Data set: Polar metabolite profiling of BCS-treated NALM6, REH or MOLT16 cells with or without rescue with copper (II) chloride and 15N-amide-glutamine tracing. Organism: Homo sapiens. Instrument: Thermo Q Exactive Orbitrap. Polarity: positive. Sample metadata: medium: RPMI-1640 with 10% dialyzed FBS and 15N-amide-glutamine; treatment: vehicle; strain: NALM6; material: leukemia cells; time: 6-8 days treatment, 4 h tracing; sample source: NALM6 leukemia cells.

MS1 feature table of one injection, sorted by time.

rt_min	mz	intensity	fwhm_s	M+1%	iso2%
5.60	149.082	1.9e5	13	-	-
5.60	148.087	1.9e5	15	-	-
5.60	123.067	1.9e5	13	-	-
5.60	294.053	1.7e5	9	-	-
5.60	170.093	1.7e5	13	-	-
5.60	155.093	1.7e5	16	-	-
5.60	139.087	1.7e5	16	-	-
5.60	90.547	1.6e5	32	-	-
5.60	165.077	1.6e5	10	-	-
5.60	178.109	1.6e5	10	-	-
5.60	126.103	1.6e5	10	-	-
5.60	166.098	1.6e5	19	-	-
5.60	581.009	1.5e5	48	-	-
5.60	165.114	1.5e5	15	-	-
5.60	134.071	1.5e5	12	-	-
5.60	128.082	1.5e5	10	-	-
5.60	139.098	1.4e5	13	-	-
5.60	194.104	1.4e5	12	-	-
5.60	362.972	1.3e5	28	-	-
5.60	395.993	1.3e5	9	-	-
5.60	167.093	1.2e5	16	-	-
5.60	123.014	1.2e5	51	-	-
5.60	181.991	1.2e5	7	-	-
5.60	206.103	1.2e5	13	-	-
5.60	205.108	1.1e5	10	-	-
5.60	153.077	1.1e5	9	-	-
5.60	173.082	1.1e5	13	-	-
5.60	115.087	1.1e5	15	-	-
5.60	610.980	1.1e5	20	-	-
5.60	161.082	1.0e5	13	-	-
5.60	260.076	9.2e4	70	-	-
5.60	189.114	9.0e4	10	-	-
5.60	268.081	8.9e4	12	-	-
5.60	182.093	8.3e4	15	-	-
5.60	245.113	6.6e4	14	-	-
5.60	216.124	6.5e4	13	-	-
5.60	761.957	6.2e4	62	-	-
5.60	90.330	6.1e4	9	-	-
5.60	413.784	6.0e4	15	-	-
5.62	140.082	6.1e5	9	-	-
